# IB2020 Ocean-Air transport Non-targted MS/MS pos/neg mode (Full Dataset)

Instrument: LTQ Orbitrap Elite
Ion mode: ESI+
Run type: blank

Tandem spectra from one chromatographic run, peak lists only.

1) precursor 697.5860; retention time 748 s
{"peaks": [[58.025, 0.01], [63.006, 0.01], [98.106, 0.01], [275.762, 0.01], [296.011, 0.01], [311.293, 0.19], [312.297, 0.16], [320.083, 0.01], [546.544, 0.01], [665.865, 0.01], [695.016, 0.01], [697.583, 1.00]]}

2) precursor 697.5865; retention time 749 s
{"peaks": [[311.293, 0.57], [312.297, 0.52], [697.583, 1.00]]}

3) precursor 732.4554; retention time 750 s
{"peaks": [[142.946, 0.05], [167.979, 0.74], [185.989, 0.55], [299.194, 0.75], [413.205, 0.92], [435.186, 0.12], [456.247, 0.12], [478.228, 0.90], [689.408, 0.09], [732.451, 1.00]]}

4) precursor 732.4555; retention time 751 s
{"peaks": [[142.948, 0.05], [167.979, 0.82], [185.989, 0.49], [299.194, 0.72], [413.204, 0.98], [435.187, 0.17], [456.248, 0.10], [478.228, 0.92], [689.409, 0.08], [732.451, 1.00]]}

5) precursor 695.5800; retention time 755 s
{"peaks": [[58.920, 0.02], [168.041, 0.02], [294.943, 0.03], [309.277, 0.08], [310.145, 0.02], [310.280, 0.05], [311.293, 0.19], [312.297, 0.14], [339.325, 0.13], [340.328, 0.13], [340.878, 0.02], [411.285, 0.45], [446.469, 0.03], [466.471, 0.02], [608.876, 0.02], [695.576, 1.00]]}

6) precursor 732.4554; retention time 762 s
{"peaks": [[142.947, 0.06], [167.979, 0.84], [185.990, 0.51], [299.194, 0.74], [413.205, 0.99], [435.186, 0.16], [456.246, 0.10], [478.228, 0.84], [689.410, 0.11], [732.452, 1.00]]}

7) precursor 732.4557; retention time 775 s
{"peaks": [[142.947, 0.04], [167.979, 0.91], [184.073, 0.04], [185.990, 0.50], [299.195, 0.75], [413.206, 0.97], [435.187, 0.14], [456.247, 0.11], [478.229, 0.91], [689.415, 0.08], [732.453, 1.00]]}

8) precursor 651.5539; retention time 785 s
{"peaks": [[297.278, 0.02], [311.293, 0.04], [368.353, 0.01], [438.224, 0.01], [651.550, 1.00]]}

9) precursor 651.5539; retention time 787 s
{"peaks": [[297.277, 0.01], [311.295, 0.02], [439.227, 0.01], [651.549, 1.00]]}

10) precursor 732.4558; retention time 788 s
{"peaks": [[124.937, 0.04], [142.948, 0.04], [167.979, 0.81], [185.990, 0.55], [299.195, 0.76], [413.205, 1.00], [435.187, 0.14], [456.247, 0.11], [478.229, 0.90], [689.408, 0.08], [732.452, 0.94]]}

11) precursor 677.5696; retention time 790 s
{"peaks": [[53.918, 0.01], [61.044, 0.01], [63.019, 0.01], [75.928, 0.01], [111.106, 0.01], [120.910, 0.01], [176.900, 0.01], [201.075, 0.01], [213.077, 0.01], [229.070, 0.01], [232.058, 0.01], [275.208, 0.01], [289.138, 0.01], [327.931, 0.01], [346.050, 0.01], [382.919, 0.01], [400.188, 0.01], [401.775, 0.01], [505.350, 0.01], [519.753, 0.01], [662.019, 0.01], [677.567, 1.00]]}

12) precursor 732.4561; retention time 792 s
{"peaks": [[142.947, 0.05], [167.979, 0.80], [185.990, 0.50], [299.195, 0.69], [413.205, 0.95], [435.187, 0.15], [456.248, 0.08], [478.228, 0.94], [689.407, 0.09], [732.451, 1.00]]}

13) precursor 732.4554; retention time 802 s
{"peaks": [[142.947, 0.06], [167.979, 0.76], [185.989, 0.51], [299.195, 0.69], [413.205, 0.91], [435.185, 0.16], [456.246, 0.11], [478.228, 0.85], [689.411, 0.10], [732.451, 1.00]]}

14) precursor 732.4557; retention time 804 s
{"peaks": [[142.947, 0.05], [167.979, 0.85], [185.989, 0.50], [226.020, 0.04], [299.194, 0.76], [413.204, 1.00], [435.186, 0.14], [456.246, 0.10], [478.228, 0.87], [689.404, 0.07], [732.451, 0.96]]}

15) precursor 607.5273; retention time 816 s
{"peaks": [[365.171, 0.02], [379.186, 0.01], [607.525, 1.00]]}

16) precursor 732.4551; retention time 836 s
{"peaks": [[124.937, 0.04], [142.947, 0.05], [167.979, 0.96], [184.073, 0.18], [185.990, 0.55], [299.194, 0.80], [300.198, 0.09], [413.205, 1.00], [414.208, 0.12], [435.186, 0.14], [456.245, 0.13], [478.228, 0.95], [479.232, 0.14], [689.409, 0.08], [732.452, 0.96]]}

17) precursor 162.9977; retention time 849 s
{"peaks": [[116.966, 0.15], [139.982, 1.00]]}

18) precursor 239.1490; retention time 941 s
{"peaks": [[53.055, 0.09], [89.059, 1.00], [133.086, 0.67], [150.925, 0.09], [179.070, 0.12], [179.106, 0.25], [193.085, 0.21], [193.122, 0.14], [200.837, 0.10], [211.111, 0.19], [221.078, 0.09], [221.116, 0.21], [235.840, 0.11]]}
